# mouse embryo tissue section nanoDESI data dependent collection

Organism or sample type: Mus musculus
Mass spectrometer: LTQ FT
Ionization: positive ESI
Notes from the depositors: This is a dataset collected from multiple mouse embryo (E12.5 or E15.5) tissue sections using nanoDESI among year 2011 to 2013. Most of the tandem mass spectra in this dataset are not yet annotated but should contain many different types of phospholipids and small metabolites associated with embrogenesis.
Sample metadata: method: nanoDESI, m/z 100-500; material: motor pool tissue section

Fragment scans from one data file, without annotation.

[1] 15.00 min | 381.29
peak 262.0030 / 25 | peak 304.0149 / 41 | peak 306.0027 / 100 | peak 307.0195 / 26
peak 307.9444 / 18 | peak 319.8033 / 57 | peak 321.0839 / 40 | peak 321.9862 / 30
peak 323.1468 / 58 | peak 343.9624 / 25 | peak 345.0226 / 23 | peak 349.2061 / 18
peak 362.1166 / 32 | peak 363.1582 / 49

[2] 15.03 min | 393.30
peak 201.8720 / 58 | peak 242.0776 / 30 | peak 245.9366 / 71 | peak 259.9323 / 50
peak 275.8566 / 100 | peak 277.9599 / 27 | peak 317.8951 / 59 | peak 319.8115 / 95
peak 333.0416 / 24 | peak 334.0223 / 49 | peak 335.1497 / 42 | peak 336.1691 / 27
peak 374.0582 / 55 | peak 375.2214 / 27

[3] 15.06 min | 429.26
peak 180.9289 / 50 | peak 207.0090 / 51 | peak 261.0785 / 82 | peak 296.9995 / 45
peak 341.0687 / 53 | peak 347.1153 / 52 | peak 354.1184 / 61 | peak 355.0956 / 100
peak 361.0988 / 54 | peak 369.0414 / 87 | peak 370.0869 / 89 | peak 371.0871 / 72
peak 410.2141 / 48 | peak 411.2228 / 78

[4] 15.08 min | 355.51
peak 185.9948 / 37 | peak 207.0822 / 40 | peak 208.0728 / 41 | peak 267.2032 / 30
peak 294.9964 / 46 | peak 296.1153 / 66 | peak 297.1941 / 68 | peak 310.1352 / 31
peak 311.1546 / 56 | peak 322.2519 / 27 | peak 323.1835 / 64 | peak 336.2189 / 60
peak 337.2359 / 100 | peak 338.1222 / 61

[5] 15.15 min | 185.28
peak 124.9718 / 100 | peak 126.0758 / 5 | peak 153.0363 / 3 | peak 166.9479 / 39
peak 167.9354 / 12

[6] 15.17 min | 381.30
peak 209.0153 / 17 | peak 293.1888 / 45 | peak 305.9383 / 42 | peak 307.1664 / 21
peak 319.9781 / 28 | peak 321.0983 / 64 | peak 322.1390 / 49 | peak 323.1216 / 100
peak 335.2043 / 20 | peak 337.1815 / 19 | peak 349.2088 / 43 | peak 362.2328 / 35
peak 363.2604 / 91 | peak 364.2628 / 24

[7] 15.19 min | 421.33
peak 147.0098 / 9 | peak 321.0964 / 100 | peak 322.1274 / 12 | peak 333.1408 / 12
peak 347.2294 / 8 | peak 352.9821 / 8 | peak 361.1419 / 24 | peak 362.2484 / 13
peak 363.1803 / 34 | peak 375.1551 / 9 | peak 377.1552 / 7 | peak 389.2899 / 8
peak 402.2585 / 11 | peak 403.1854 / 26

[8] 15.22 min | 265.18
peak 112.8480 / 54 | peak 114.8799 / 48 | peak 124.0268 / 12 | peak 137.0942 / 19
peak 177.1706 / 15 | peak 191.1807 / 25 | peak 196.8468 / 49 | peak 205.0514 / 15
peak 206.0430 / 20 | peak 207.0474 / 100 | peak 219.0414 / 21 | peak 221.0892 / 15
peak 246.1499 / 26 | peak 247.0511 / 34

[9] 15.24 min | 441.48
peak 273.1630 / 10 | peak 315.0682 / 100 | peak 316.2238 / 15 | peak 359.1230 / 12
peak 367.1603 / 14 | peak 373.0327 / 18 | peak 381.0508 / 21 | peak 382.1521 / 9
peak 383.0995 / 18 | peak 408.2733 / 13 | peak 409.2676 / 12 | peak 422.2820 / 8
peak 423.2523 / 21 | peak 424.2590 / 10

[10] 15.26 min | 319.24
peak 192.0534 / 4 | peak 201.9577 / 9 | peak 231.0289 / 5 | peak 259.0458 / 6
peak 261.1574 / 33 | peak 274.0785 / 100 | peak 275.0824 / 32 | peak 276.1258 / 4
peak 287.1448 / 22 | peak 288.1256 / 8 | peak 289.0750 / 4 | peak 301.1077 / 10
peak 302.0752 / 6 | peak 303.0551 / 14

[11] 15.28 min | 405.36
peak 292.0217 / 6 | peak 293.1152 / 100 | peak 294.1194 / 14 | peak 305.1777 / 7
peak 317.2161 / 8 | peak 337.0208 / 7 | peak 345.0754 / 18 | peak 346.1819 / 8
peak 347.1821 / 36 | peak 359.2484 / 7 | peak 361.2404 / 6 | peak 373.2268 / 7
peak 386.2245 / 7 | peak 387.2074 / 23

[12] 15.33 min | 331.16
peak 181.0102 / 39 | peak 196.9880 / 34 | peak 201.8962 / 53 | peak 212.9544 / 58
peak 219.0652 / 36 | peak 240.0922 / 48 | peak 246.0036 / 43 | peak 256.0731 / 34
peak 261.8424 / 57 | peak 271.0079 / 56 | peak 272.0037 / 57 | peak 273.1448 / 100
peak 287.1001 / 48 | peak 313.1879 / 92

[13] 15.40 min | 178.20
peak 63.0577 / 23 | peak 80.9830 / 5 | peak 89.0178 / 5 | peak 118.0578 / 5
peak 120.0747 / 20 | peak 121.1164 / 11 | peak 133.0927 / 42 | peak 133.9980 / 16
peak 149.1760 / 6 | peak 150.0942 / 5 | peak 158.9982 / 34 | peak 159.9493 / 100
peak 161.0075 / 58 | peak 162.0054 / 5

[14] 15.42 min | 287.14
peak 152.0359 / 10 | peak 169.9453 / 24 | peak 180.9646 / 11 | peak 201.9208 / 15
peak 210.0806 / 10 | peak 212.8668 / 10 | peak 226.0566 / 7 | peak 226.9518 / 22
peak 228.0217 / 6 | peak 229.9757 / 21 | peak 247.9279 / 7 | peak 250.0191 / 11
peak 268.2782 / 100 | peak 269.2721 / 9

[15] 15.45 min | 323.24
peak 166.9781 / 41 | peak 201.9721 / 58 | peak 203.9931 / 31 | peak 207.0798 / 31
peak 245.9387 / 100 | peak 246.9271 / 45 | peak 248.0195 / 65 | peak 248.8352 / 56
peak 262.0163 / 33 | peak 263.1044 / 27 | peak 264.0633 / 39 | peak 265.1271 / 57
peak 303.9171 / 91 | peak 305.0976 / 46

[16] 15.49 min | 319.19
peak 112.9360 / 7 | peak 186.0479 / 9 | peak 201.8750 / 43 | peak 207.0773 / 8
peak 244.8165 / 11 | peak 245.9081 / 27 | peak 258.8486 / 19 | peak 261.0882 / 19
peak 274.0782 / 100 | peak 275.1615 / 32 | peak 287.1319 / 18 | peak 288.2066 / 8
peak 301.0270 / 8 | peak 303.1245 / 17

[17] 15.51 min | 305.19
peak 112.8503 / 49 | peak 114.8672 / 23 | peak 174.0814 / 17 | peak 185.8807 / 57
peak 191.9531 / 22 | peak 207.1130 / 14 | peak 212.1997 / 44 | peak 229.9654 / 65
peak 232.0312 / 25 | peak 244.9206 / 25 | peak 245.8940 / 100 | peak 246.9465 / 22
peak 287.1077 / 19 | peak 287.9126 / 29

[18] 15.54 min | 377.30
peak 185.9800 / 65 | peak 207.0947 / 17 | peak 229.9370 / 100 | peak 249.1946 / 15
peak 303.9692 / 20 | peak 316.1374 / 15 | peak 317.1388 / 24 | peak 318.1198 / 18
peak 319.1328 / 78 | peak 331.2079 / 15 | peak 333.2441 / 19 | peak 345.2153 / 25
peak 358.0877 / 34 | peak 359.1943 / 68

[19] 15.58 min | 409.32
peak 321.2207 / 16 | peak 327.1783 / 20 | peak 335.2509 / 17 | peak 348.0915 / 24
peak 349.1884 / 59 | peak 350.2278 / 36 | peak 351.1079 / 100 | peak 363.2301 / 22
peak 365.1785 / 22 | peak 376.1354 / 17 | peak 377.2010 / 53 | peak 390.1490 / 57
peak 391.1786 / 90 | peak 392.2961 / 18

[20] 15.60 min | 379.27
peak 251.0967 / 12 | peak 277.1448 / 18 | peak 279.2291 / 11 | peak 291.2273 / 35
peak 319.1069 / 65 | peak 320.1246 / 35 | peak 321.2443 / 85 | peak 333.2161 / 17
peak 335.2228 / 15 | peak 346.2003 / 12 | peak 347.1516 / 36 | peak 360.1685 / 26
peak 361.1989 / 100 | peak 362.3137 / 13

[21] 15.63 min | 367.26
peak 253.1290 / 24 | peak 265.0491 / 17 | peak 279.1340 / 31 | peak 284.1389 / 18
peak 285.0720 / 25 | peak 293.0912 / 24 | peak 307.1157 / 54 | peak 308.1550 / 38
peak 309.1399 / 100 | peak 322.1660 / 16 | peak 334.1468 / 32 | peak 335.1617 / 41
peak 348.2355 / 45 | peak 349.2086 / 75

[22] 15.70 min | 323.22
peak 167.0012 / 25 | peak 185.9099 / 28 | peak 235.1795 / 49 | peak 251.1135 / 37
peak 254.8472 / 65 | peak 262.1785 / 31 | peak 263.1095 / 62 | peak 264.1285 / 45
peak 265.2126 / 97 | peak 276.8968 / 92 | peak 290.0945 / 33 | peak 291.1561 / 50
peak 303.9674 / 73 | peak 305.1376 / 100

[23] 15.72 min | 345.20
peak 196.9349 / 76 | peak 201.9374 / 50 | peak 213.0011 / 90 | peak 255.1362 / 50
peak 271.0964 / 71 | peak 275.8984 / 56 | peak 276.9492 / 70 | peak 285.0684 / 63
peak 287.1806 / 80 | peak 301.1813 / 41 | peak 309.1773 / 42 | peak 313.2241 / 60
peak 326.0974 / 64 | peak 327.1559 / 100

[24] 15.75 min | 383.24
peak 295.1555 / 41 | peak 301.1997 / 57 | peak 309.1460 / 39 | peak 322.1495 / 39
peak 323.0712 / 62 | peak 324.0392 / 82 | peak 325.1190 / 100 | peak 337.0823 / 45
peak 346.0778 / 39 | peak 347.1891 / 41 | peak 351.2752 / 42 | peak 364.0278 / 91
peak 365.1559 / 83 | peak 366.0998 / 79

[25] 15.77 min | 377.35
peak 185.9377 / 20 | peak 229.9362 / 37 | peak 249.1498 / 15 | peak 289.2086 / 18
peak 316.0627 / 20 | peak 317.0423 / 32 | peak 318.1059 / 23 | peak 319.1733 / 100
peak 331.2267 / 18 | peak 332.2469 / 17 | peak 333.2621 / 24 | peak 345.2996 / 23
peak 358.2611 / 31 | peak 359.2838 / 83

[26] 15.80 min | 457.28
peak 325.2010 / 34 | peak 345.1014 / 100 | peak 369.2732 / 35 | peak 375.0693 / 77
peak 382.0331 / 36 | peak 383.0392 / 44 | peak 389.0658 / 74 | peak 397.0797 / 63
peak 399.0611 / 65 | peak 413.3440 / 42 | peak 421.0775 / 41 | peak 425.2426 / 43
peak 438.2032 / 36 | peak 439.1782 / 50

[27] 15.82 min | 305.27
peak 186.0079 / 42 | peak 207.0113 / 21 | peak 212.2508 / 100 | peak 213.2316 / 17
peak 217.1079 / 14 | peak 229.9610 / 14 | peak 236.8596 / 22 | peak 244.9991 / 45
peak 245.9690 / 24 | peak 247.0432 / 44 | peak 261.0920 / 22 | peak 273.0999 / 28
peak 287.0264 / 47 | peak 288.0660 / 26

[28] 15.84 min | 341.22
peak 196.9704 / 34 | peak 209.1203 / 57 | peak 253.1893 / 43 | peak 256.8649 / 24
peak 272.9887 / 32 | peak 281.0823 / 51 | peak 282.1352 / 61 | peak 283.1025 / 37
peak 294.7733 / 31 | peak 305.0924 / 24 | peak 308.1838 / 37 | peak 309.1156 / 66
peak 322.1341 / 36 | peak 323.1850 / 100

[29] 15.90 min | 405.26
peak 278.9659 / 5 | peak 293.1391 / 100 | peak 294.1193 / 11 | peak 305.1971 / 5
peak 317.2139 / 9 | peak 319.9818 / 6 | peak 335.8336 / 6 | peak 345.1488 / 19
peak 346.1654 / 6 | peak 347.1620 / 33 | peak 361.3104 / 8 | peak 373.3562 / 6
peak 386.1897 / 7 | peak 387.2023 / 26

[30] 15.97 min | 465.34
peak 333.0699 / 32 | peak 349.0457 / 36 | peak 377.1641 / 23 | peak 391.1949 / 29
peak 397.0194 / 38 | peak 405.1109 / 58 | peak 406.1404 / 39 | peak 407.1387 / 100
peak 421.2472 / 23 | peak 428.8734 / 25 | peak 432.2926 / 26 | peak 433.3841 / 61
peak 446.3098 / 56 | peak 447.3224 / 82

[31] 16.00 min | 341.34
peak 186.0557 / 43 | peak 193.1075 / 47 | peak 201.9981 / 43 | peak 207.0904 / 63
peak 208.0222 / 44 | peak 209.0934 / 77 | peak 229.9567 / 48 | peak 253.1917 / 58
peak 281.0198 / 47 | peak 282.0424 / 49 | peak 283.0497 / 55 | peak 309.2030 / 40
peak 322.0228 / 45 | peak 323.0970 / 100

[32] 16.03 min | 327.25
peak 179.9689 / 29 | peak 180.8707 / 25 | peak 185.9963 / 100 | peak 194.0710 / 10
peak 202.0084 / 19 | peak 208.0517 / 12 | peak 253.1847 / 17 | peak 267.0576 / 19
peak 268.0939 / 15 | peak 269.1363 / 21 | peak 294.1614 / 11 | peak 295.1130 / 14
peak 308.0678 / 16 | peak 309.0647 / 32

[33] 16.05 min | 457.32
peak 311.0967 / 34 | peak 345.1685 / 100 | peak 369.2745 / 30 | peak 375.0889 / 39
peak 383.1814 / 28 | peak 389.0607 / 44 | peak 397.1127 / 38 | peak 398.1261 / 30
peak 399.1843 / 42 | peak 413.2914 / 34 | peak 424.2546 / 39 | peak 425.2107 / 27
peak 438.2945 / 29 | peak 439.3575 / 63

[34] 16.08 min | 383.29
peak 202.9632 / 63 | peak 253.1333 / 40 | peak 295.2131 / 40 | peak 301.2028 / 30
peak 309.1721 / 37 | peak 323.1025 / 47 | peak 324.1768 / 33 | peak 325.2141 / 100
peak 327.1368 / 44 | peak 347.2016 / 36 | peak 351.2106 / 46 | peak 364.1896 / 45
peak 365.1510 / 84 | peak 366.0471 / 46

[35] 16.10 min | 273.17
peak 114.9605 / 3 | peak 191.0756 / 5 | peak 197.9695 / 4 | peak 204.0500 / 9
peak 212.1405 / 3 | peak 212.9486 / 6 | peak 213.9720 / 100 | peak 215.1532 / 10
peak 228.0564 / 4 | peak 229.1684 / 9 | peak 240.1536 / 12 | peak 241.2041 / 3
peak 254.2250 / 24 | peak 255.1205 / 14

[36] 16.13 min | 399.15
peak 207.0084 / 23 | peak 250.0765 / 24 | peak 269.1607 / 17 | peak 298.0562 / 14
peak 311.2073 / 13 | peak 325.1868 / 14 | peak 339.1399 / 37 | peak 340.0401 / 16
peak 341.1758 / 21 | peak 355.1236 / 15 | peak 367.2311 / 17 | peak 380.1429 / 19
peak 381.1315 / 38 | peak 381.9559 / 100

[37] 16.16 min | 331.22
peak 167.0244 / 33 | peak 196.9759 / 29 | peak 202.0219 / 34 | peak 206.1172 / 40
peak 230.0809 / 44 | peak 240.1848 / 100 | peak 245.9000 / 100 | peak 247.9261 / 32
peak 261.9238 / 50 | peak 270.9266 / 29 | peak 272.0322 / 32 | peak 273.1219 / 87
peak 312.1600 / 31 | peak 313.1612 / 71

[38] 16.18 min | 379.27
peak 277.1158 / 21 | peak 291.2486 / 19 | peak 303.9420 / 29 | peak 317.2523 / 18
peak 318.1039 / 22 | peak 319.1598 / 50 | peak 320.1043 / 52 | peak 321.1511 / 99
peak 333.1403 / 22 | peak 335.2389 / 20 | peak 346.2215 / 17 | peak 347.2541 / 39
peak 360.1609 / 44 | peak 361.1710 / 100

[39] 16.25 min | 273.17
peak 112.8854 / 9 | peak 114.8607 / 8 | peak 123.0311 / 8 | peak 190.9590 / 12
peak 198.0910 / 10 | peak 204.0385 / 8 | peak 205.0059 / 13 | peak 212.9739 / 13
peak 214.0041 / 100 | peak 214.9584 / 28 | peak 229.1494 / 8 | peak 240.1973 / 17
peak 254.1897 / 34 | peak 255.2153 / 25

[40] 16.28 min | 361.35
peak 170.0111 / 17 | peak 192.0428 / 18 | peak 214.0584 / 67 | peak 249.0496 / 93
peak 273.1557 / 17 | peak 299.1657 / 16 | peak 301.1015 / 31 | peak 302.1147 / 24
peak 303.1062 / 100 | peak 314.2767 / 23 | peak 317.1608 / 35 | peak 329.2482 / 21
peak 342.1040 / 34 | peak 343.1381 / 82

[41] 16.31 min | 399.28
peak 250.1393 / 38 | peak 287.1328 / 41 | peak 298.0351 / 34 | peak 311.2123 / 45
peak 331.0881 / 33 | peak 339.1340 / 68 | peak 340.1437 / 50 | peak 341.1237 / 58
peak 355.2339 / 39 | peak 363.2255 / 35 | peak 367.0721 / 47 | peak 380.1747 / 48
peak 381.1384 / 100 | peak 382.1204 / 43

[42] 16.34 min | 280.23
peak 104.0998 / 18 | peak 112.8680 / 9 | peak 114.9293 / 10 | peak 122.9643 / 5
peak 191.0553 / 13 | peak 196.9089 / 7 | peak 205.0306 / 23 | peak 219.1185 / 11
peak 221.0456 / 100 | peak 233.1015 / 7 | peak 235.0641 / 7 | peak 247.1815 / 9
peak 261.0762 / 35 | peak 262.0625 / 7

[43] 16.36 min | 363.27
peak 231.1053 / 12 | peak 251.1319 / 13 | peak 275.2255 / 35 | peak 287.9894 / 12
peak 289.1176 / 15 | peak 303.0940 / 28 | peak 304.0843 / 24 | peak 305.1429 / 100
peak 317.2717 / 14 | peak 318.2793 / 12 | peak 319.2629 / 20 | peak 331.2304 / 22
peak 344.1354 / 20 | peak 345.1715 / 67

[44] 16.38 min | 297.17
peak 104.0523 / 100 | peak 180.9987 / 14 | peak 186.0958 / 23 | peak 209.0035 / 21
peak 214.0212 / 14 | peak 223.0443 / 14 | peak 230.0163 / 13 | peak 236.9974 / 75
peak 238.0116 / 24 | peak 239.0784 / 42 | peak 261.0810 / 14 | peak 265.1433 / 19
peak 278.2026 / 13 | peak 279.1949 / 36

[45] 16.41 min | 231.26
peak 81.0484 / 9 | peak 113.0497 / 6 | peak 159.0611 / 34 | peak 162.1624 / 6
peak 163.0745 / 7 | peak 170.0592 / 18 | peak 172.1260 / 7 | peak 173.0623 / 17
peak 187.0327 / 30 | peak 198.0999 / 15 | peak 199.1626 / 10 | peak 212.2124 / 100
peak 213.1756 / 28 | peak 214.1660 / 6

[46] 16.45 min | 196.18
peak 72.0532 / 26 | peak 112.8461 / 28 | peak 120.9967 / 9 | peak 123.1116 / 10
peak 125.1070 / 6 | peak 135.0086 / 13 | peak 137.0380 / 16 | peak 149.0922 / 9
peak 152.0442 / 16 | peak 163.0147 / 46 | peak 165.1678 / 8 | peak 177.1097 / 13
peak 178.0532 / 21 | peak 179.1157 / 100

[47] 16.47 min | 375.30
peak 227.9354 / 18 | peak 249.1376 / 45 | peak 277.1703 / 17 | peak 306.8483 / 19
peak 314.2451 / 22 | peak 315.0956 / 40 | peak 316.0837 / 33 | peak 317.1332 / 100
peak 329.2264 / 20 | peak 331.2999 / 48 | peak 339.0436 / 18 | peak 343.2699 / 31
peak 356.2365 / 40 | peak 357.1624 / 96

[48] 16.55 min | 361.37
peak 213.9909 / 60 | peak 249.1687 / 72 | peak 278.9894 / 16 | peak 292.9941 / 32
peak 301.1566 / 39 | peak 302.1473 / 22 | peak 303.1982 / 75 | peak 315.2076 / 19
peak 317.1888 / 31 | peak 325.1022 / 16 | peak 329.2832 / 37 | peak 342.1398 / 31
peak 343.1126 / 100 | peak 344.1650 / 17

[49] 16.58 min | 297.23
peak 104.0382 / 100 | peak 158.1739 / 25 | peak 181.1026 / 15 | peak 186.0449 / 46
peak 209.0111 / 19 | peak 222.9682 / 14 | peak 229.9713 / 15 | peak 236.9978 / 77
peak 238.1156 / 23 | peak 239.0641 / 47 | peak 240.0141 / 14 | peak 261.0822 / 13
peak 278.1022 / 19 | peak 279.1078 / 35

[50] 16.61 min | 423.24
peak 321.1635 / 25 | peak 322.1590 / 34 | peak 335.1264 / 26 | peak 349.1201 / 31
peak 362.0866 / 22 | peak 363.1161 / 85 | peak 364.1346 / 46 | peak 365.1710 / 98
peak 376.9471 / 26 | peak 378.1582 / 22 | peak 387.0812 / 41 | peak 391.2052 / 38
peak 404.1595 / 39 | peak 405.1817 / 100

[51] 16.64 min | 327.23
peak 181.0149 / 20 | peak 186.0441 / 100 | peak 208.0979 / 14 | peak 214.0832 / 17
peak 239.1513 / 14 | peak 244.9805 / 12 | peak 253.1111 / 17 | peak 266.9442 / 35
peak 268.0687 / 14 | peak 269.0836 / 25 | peak 294.1894 / 15 | peak 295.1122 / 12
peak 308.1476 / 27 | peak 309.0662 / 35

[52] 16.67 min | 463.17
peak 337.2687 / 84 | peak 375.3669 / 15 | peak 388.0427 / 45 | peak 389.1573 / 45
peak 389.9930 / 14 | peak 402.1795 / 15 | peak 403.2832 / 64 | peak 404.1216 / 64
peak 405.2788 / 100 | peak 419.2696 / 28 | peak 431.3998 / 46 | peak 444.2013 / 44
peak 445.3831 / 91 | peak 446.1545 / 26

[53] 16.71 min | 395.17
peak 201.9921 / 23 | peak 232.0424 / 20 | peak 307.1400 / 50 | peak 319.9159 / 45
peak 321.0964 / 42 | peak 322.0164 / 27 | peak 334.0772 / 31 | peak 335.1010 / 74
peak 336.2159 / 42 | peak 337.1926 / 100 | peak 351.2274 / 22 | peak 363.2398 / 93
peak 376.2208 / 42 | peak 377.2927 / 85

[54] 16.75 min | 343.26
peak 180.0342 / 32 | peak 196.0501 / 28 | peak 196.9823 / 95 | peak 201.9101 / 100
peak 208.0949 / 26 | peak 210.0488 / 25 | peak 224.0179 / 30 | peak 229.9838 / 51
peak 269.0188 / 26 | peak 283.0919 / 78 | peak 297.2381 / 29 | peak 310.1411 / 26
peak 324.2152 / 65 | peak 325.1682 / 93

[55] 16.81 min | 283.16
peak 112.8409 / 25 | peak 150.0104 / 43 | peak 165.9239 / 44 | peak 167.0327 / 14
peak 207.0448 / 14 | peak 207.9852 / 100 | peak 209.1291 / 14 | peak 223.0867 / 14
peak 224.0475 / 56 | peak 244.1258 / 12 | peak 245.9149 / 74 | peak 250.1156 / 45
peak 264.0994 / 36 | peak 265.1949 / 25

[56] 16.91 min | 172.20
peak 83.0521 / 4 | peak 110.0121 / 6 | peak 111.0731 / 11 | peak 112.0585 / 7
peak 112.9514 / 12 | peak 125.1126 / 13 | peak 126.1245 / 4 | peak 135.9891 / 3
peak 139.0138 / 23 | peak 143.0505 / 9 | peak 152.9965 / 100 | peak 153.9656 / 52
peak 155.0192 / 9 | peak 161.0377 / 4

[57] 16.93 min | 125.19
peak 69.0847 / 19 | peak 70.0909 / 4 | peak 97.0872 / 22 | peak 107.0481 / 52
peak 108.0288 / 100

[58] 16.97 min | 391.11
peak 306.0886 / 13 | peak 330.2539 / 19 | peak 331.1671 / 29 | peak 332.1606 / 43
peak 333.1760 / 100 | peak 334.2575 / 16 | peak 344.1274 / 18 | peak 345.1801 / 20
peak 346.2679 / 22 | peak 347.1572 / 25 | peak 359.3426 / 14 | peak 372.1743 / 45
peak 373.1853 / 71 | peak 374.1328 / 82

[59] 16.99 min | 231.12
peak 80.9862 / 29 | peak 112.9840 / 34 | peak 114.9822 / 29 | peak 159.0667 / 55
peak 163.0388 / 29 | peak 170.0227 / 52 | peak 172.0368 / 11 | peak 173.0923 / 26
peak 187.1288 / 39 | peak 194.2245 / 9 | peak 198.1121 / 17 | peak 199.1104 / 29
peak 212.2185 / 100 | peak 213.1050 / 56

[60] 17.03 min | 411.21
peak 323.2722 / 41 | peak 329.2536 / 37 | peak 337.1886 / 26 | peak 343.0325 / 43
peak 350.1100 / 38 | peak 351.1700 / 63 | peak 352.1845 / 68 | peak 353.2606 / 81
peak 365.2125 / 42 | peak 375.1044 / 29 | peak 378.2845 / 39 | peak 379.2481 / 44
peak 392.1695 / 64 | peak 393.2612 / 100

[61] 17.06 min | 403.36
peak 271.1273 / 27 | peak 283.2848 / 100 | peak 284.2933 / 22 | peak 329.2052 / 22
peak 335.1723 / 21 | peak 343.1834 / 54 | peak 344.1373 / 22 | peak 345.1750 / 75
peak 357.0993 / 26 | peak 359.1556 / 35 | peak 367.0571 / 32 | peak 371.2268 / 40
peak 384.2087 / 30 | peak 385.2544 / 69

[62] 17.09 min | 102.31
peak 60.1323 / 4 | peak 70.0316 / 100 | peak 74.1817 / 22 | peak 82.9546 / 45
peak 84.1887 / 14 | peak 85.0881 / 10

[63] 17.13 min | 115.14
peak 69.0964 / 11 | peak 79.1057 / 30 | peak 86.1035 / 15 | peak 87.0931 / 12
peak 96.0193 / 100 | peak 97.0140 / 83 | peak 98.0918 / 3

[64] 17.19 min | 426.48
peak 295.0381 / 33 | peak 301.1935 / 22 | peak 311.1114 / 28 | peak 343.1237 / 22
peak 351.1480 / 31 | peak 365.1743 / 63 | peak 367.1633 / 100 | peak 369.1697 / 30
peak 381.2307 / 23 | peak 393.2671 / 35 | peak 395.2948 / 22 | peak 407.2258 / 53
peak 408.1370 / 30 | peak 409.2499 / 31

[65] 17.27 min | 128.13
peak 82.1163 / 7 | peak 84.0299 / 60 | peak 86.1041 / 11 | peak 86.9716 / 5
peak 95.0542 / 9 | peak 96.0879 / 4 | peak 99.0972 / 8 | peak 109.0119 / 100
peak 110.1277 / 28 | peak 111.1326 / 3 | peak 116.0782 / 4

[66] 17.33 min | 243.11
peak 83.0203 / 49 | peak 114.9080 / 39 | peak 141.0325 / 38 | peak 153.1411 / 28
peak 166.0182 / 37 | peak 169.0195 / 55 | peak 178.0419 / 31 | peak 185.9910 / 79
peak 197.1113 / 53 | peak 207.1191 / 43 | peak 210.2033 / 32 | peak 211.0980 / 46
peak 224.0485 / 100 | peak 225.1550 / 71

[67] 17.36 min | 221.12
peak 123.0451 / 41 | peak 137.0074 / 8 | peak 149.0694 / 28 | peak 152.0023 / 5
peak 158.8458 / 100 | peak 161.0523 / 11 | peak 162.0668 / 11 | peak 163.0155 / 40
peak 165.0983 / 7 | peak 177.0855 / 20 | peak 185.1246 / 4 | peak 193.1127 / 8
peak 202.0714 / 13 | peak 203.1460 / 21

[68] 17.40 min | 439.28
peak 261.9939 / 16 | peak 288.9264 / 15 | peak 306.9955 / 8 | peak 317.9129 / 17
peak 322.0109 / 8 | peak 364.0108 / 20 | peak 364.8665 / 100 | peak 379.1801 / 20
peak 380.0565 / 9 | peak 381.1483 / 13 | peak 401.9568 / 8 | peak 402.9167 / 15
peak 420.1228 / 17 | peak 421.0804 / 66

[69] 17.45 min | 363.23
peak 192.0038 / 32 | peak 212.9090 / 46 | peak 214.9148 / 30 | peak 230.0059 / 29
peak 275.2711 / 27 | peak 288.0442 / 65 | peak 302.0771 / 32 | peak 303.1225 / 52
peak 304.0161 / 83 | peak 305.2051 / 100 | peak 319.2769 / 34 | peak 331.3118 / 23
peak 344.1477 / 70 | peak 345.2703 / 95

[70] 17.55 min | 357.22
peak 186.0244 / 27 | peak 202.0173 / 44 | peak 209.0309 / 22 | peak 210.0254 / 21
peak 222.9801 / 39 | peak 225.0768 / 32 | peak 229.1018 / 100 | peak 245.9890 / 24
peak 296.1945 / 20 | peak 297.0864 / 25 | peak 298.1269 / 45 | peak 338.1887 / 25
peak 339.1231 / 57 | peak 340.0409 / 27

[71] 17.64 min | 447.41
peak 313.0909 / 16 | peak 347.1416 / 16 | peak 371.0446 / 17 | peak 371.9274 / 24
peak 373.0086 / 31 | peak 387.1143 / 45 | peak 388.1196 / 23 | peak 389.2099 / 100
peak 390.2369 / 20 | peak 402.2772 / 16 | peak 411.0124 / 22 | peak 415.2561 / 16
peak 429.2737 / 50 | peak 430.2713 / 19

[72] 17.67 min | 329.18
peak 181.0149 / 51 | peak 196.1296 / 50 | peak 196.9297 / 100 | peak 201.9554 / 71
peak 212.9095 / 75 | peak 246.0080 / 29 | peak 269.1299 / 29 | peak 271.1096 / 54
peak 283.1159 / 39 | peak 285.1797 / 31 | peak 287.0902 / 35 | peak 293.2439 / 38
peak 310.1928 / 60 | peak 311.1695 / 68

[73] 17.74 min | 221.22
peak 123.0548 / 85 | peak 136.9839 / 44 | peak 138.0105 / 29 | peak 139.0063 / 39
peak 139.9493 / 29 | peak 152.0342 / 31 | peak 158.8239 / 74 | peak 161.0221 / 32
peak 162.0920 / 27 | peak 162.9219 / 100 | peak 165.1300 / 29 | peak 177.0853 / 48
peak 193.0984 / 29 | peak 203.0195 / 82

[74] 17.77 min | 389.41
peak 306.0925 / 25 | peak 314.1147 / 23 | peak 320.1240 / 26 | peak 328.1636 / 23
peak 329.2188 / 34 | peak 330.1286 / 37 | peak 331.1927 / 100 | peak 332.2198 / 33
peak 344.2568 / 30 | peak 345.2017 / 42 | peak 356.2796 / 27 | peak 370.2113 / 38
peak 371.2100 / 72 | peak 372.3653 / 28

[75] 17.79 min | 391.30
peak 303.1548 / 16 | peak 330.1464 / 13 | peak 331.2403 / 34 | peak 332.1233 / 24
peak 333.1997 / 100 | peak 334.2402 / 33 | peak 345.2352 / 21 | peak 346.1391 / 15
peak 347.1711 / 18 | peak 355.0683 / 18 | peak 359.2390 / 15 | peak 372.2519 / 29
peak 373.2396 / 61 | peak 374.0740 / 69

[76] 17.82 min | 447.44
peak 331.1523 / 21 | peak 371.1563 / 25 | peak 372.0303 / 25 | peak 373.0679 / 34
peak 386.1363 / 21 | peak 387.1231 / 36 | peak 388.0519 / 29 | peak 389.1797 / 100
peak 390.2573 / 21 | peak 403.2508 / 22 | peak 415.2019 / 22 | peak 428.1831 / 34
peak 429.2508 / 56 | peak 430.1685 / 34

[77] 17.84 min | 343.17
peak 180.0461 / 29 | peak 195.9751 / 26 | peak 196.8452 / 100 | peak 201.8921 / 99
peak 208.0988 / 26 | peak 213.1169 / 24 | peak 223.9415 / 44 | peak 229.9231 / 75
peak 282.0489 / 30 | peak 283.0418 / 57 | peak 285.0711 / 25 | peak 311.2037 / 23
peak 324.1598 / 46 | peak 325.0738 / 80

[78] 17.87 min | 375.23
peak 207.0824 / 21 | peak 227.9541 / 55 | peak 246.0305 / 18 | peak 249.1680 / 20
peak 305.9294 / 17 | peak 315.0121 / 34 | peak 315.9536 / 56 | peak 317.2090 / 66
peak 331.2088 / 21 | peak 338.9768 / 33 | peak 343.2563 / 17 | peak 356.1904 / 26
peak 357.1123 / 100 | peak 358.2091 / 18

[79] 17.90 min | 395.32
peak 281.1929 / 25 | peak 307.1938 / 40 | peak 320.0504 / 24 | peak 321.1234 / 24
peak 327.0792 / 29 | peak 334.0784 / 51 | peak 335.0909 / 51 | peak 336.1605 / 61
peak 337.1595 / 86 | peak 338.2115 / 29 | peak 363.2672 / 67 | peak 376.1729 / 46
peak 377.1356 / 100 | peak 378.1324 / 45

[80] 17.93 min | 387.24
peak 196.9577 / 50 | peak 239.9523 / 80 | peak 287.1687 / 36 | peak 288.0989 / 71
peak 326.0085 / 60 | peak 326.9948 / 54 | peak 328.0360 / 58 | peak 329.1729 / 71
peak 343.1191 / 80 | peak 349.8974 / 39 | peak 351.0398 / 44 | peak 355.2303 / 71
peak 368.2185 / 64 | peak 369.1790 / 100

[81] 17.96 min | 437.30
peak 337.2398 / 26 | peak 349.2015 / 36 | peak 362.9212 / 29 | peak 376.1874 / 24
peak 377.1573 / 84 | peak 378.2349 / 53 | peak 379.1770 / 64 | peak 392.2050 / 30
peak 393.1886 / 24 | peak 401.3038 / 29 | peak 404.1659 / 28 | peak 405.2479 / 78
peak 418.2699 / 49 | peak 419.2245 / 100

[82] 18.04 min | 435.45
peak 321.1639 / 32 | peak 335.2410 / 20 | peak 347.2517 / 21 | peak 360.0900 / 21
peak 361.0929 / 23 | peak 375.1391 / 70 | peak 376.1890 / 52 | peak 377.1537 / 100
peak 378.2571 / 18 | peak 391.2486 / 21 | peak 403.3315 / 49 | peak 416.3105 / 33
peak 417.2849 / 93 | peak 418.2367 / 25

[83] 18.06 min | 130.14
peak 84.0317 / 100 | peak 111.0772 / 12 | peak 112.1433 / 11

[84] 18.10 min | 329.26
peak 180.8678 / 27 | peak 186.0379 / 19 | peak 196.9169 / 32 | peak 201.9902 / 24
peak 230.0384 / 32 | peak 245.9101 / 100 | peak 246.9587 / 16 | peak 255.1108 / 14
peak 260.0570 / 15 | peak 268.1619 / 16 | peak 268.9622 / 28 | peak 271.0898 / 26
peak 310.1003 / 31 | peak 311.2112 / 34

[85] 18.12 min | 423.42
peak 321.1249 / 33 | peak 322.1700 / 48 | peak 323.1309 / 22 | peak 335.1786 / 31
peak 363.1245 / 72 | peak 364.1854 / 34 | peak 365.1462 / 100 | peak 377.1481 / 25
peak 379.1084 / 22 | peak 387.1767 / 31 | peak 391.2471 / 57 | peak 404.2358 / 28
peak 405.1801 / 91 | peak 406.2001 / 32

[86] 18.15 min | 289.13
peak 123.9986 / 7 | peak 176.1181 / 7 | peak 191.1461 / 6 | peak 202.9605 / 7
peak 206.1056 / 13 | peak 214.0988 / 13 | peak 220.1420 / 11 | peak 229.0795 / 7
peak 229.9194 / 100 | peak 243.2089 / 12 | peak 256.0747 / 8 | peak 257.2393 / 7
peak 270.1570 / 14 | peak 271.1106 / 10

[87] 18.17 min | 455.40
peak 315.1459 / 65 | peak 329.1328 / 71 | peak 367.2215 / 52 | peak 386.0342 / 46
peak 387.0814 / 58 | peak 395.1137 / 64 | peak 396.0992 / 53 | peak 397.1658 / 58
peak 409.1443 / 46 | peak 410.2941 / 40 | peak 419.2121 / 43 | peak 423.3958 / 100
peak 436.2159 / 64 | peak 437.2239 / 87

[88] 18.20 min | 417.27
peak 329.1393 / 29 | peak 331.1203 / 29 | peak 343.1022 / 37 | peak 357.1163 / 60
peak 358.2083 / 41 | peak 359.1607 / 100 | peak 371.1862 / 70 | peak 372.1689 / 34
peak 373.2446 / 42 | peak 381.1217 / 37 | peak 385.2906 / 37 | peak 398.2745 / 33
peak 399.1807 / 87 | peak 400.2943 / 29

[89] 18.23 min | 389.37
peak 122.1128 / 15 | peak 273.2036 / 14 | peak 305.0042 / 14 | peak 329.0664 / 32
peak 330.0896 / 23 | peak 331.1657 / 100 | peak 332.2509 / 25 | peak 344.2253 / 25
peak 345.2307 / 27 | peak 352.9210 / 14 | peak 357.2622 / 16 | peak 370.2399 / 22
peak 371.3103 / 50 | peak 372.3160 / 31

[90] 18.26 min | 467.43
peak 365.2191 / 20 | peak 379.1888 / 19 | peak 393.0833 / 34 | peak 398.2816 / 35
peak 406.1731 / 39 | peak 407.1982 / 60 | peak 408.2605 / 67 | peak 409.1943 / 89
peak 420.2531 / 21 | peak 422.2706 / 29 | peak 434.2964 / 55 | peak 435.2805 / 31
peak 448.2611 / 97 | peak 449.4096 / 100

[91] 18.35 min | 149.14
peak 80.9089 / 25 | peak 119.9412 / 8 | peak 130.0980 / 11 | peak 130.9488 / 100
peak 132.0822 / 5
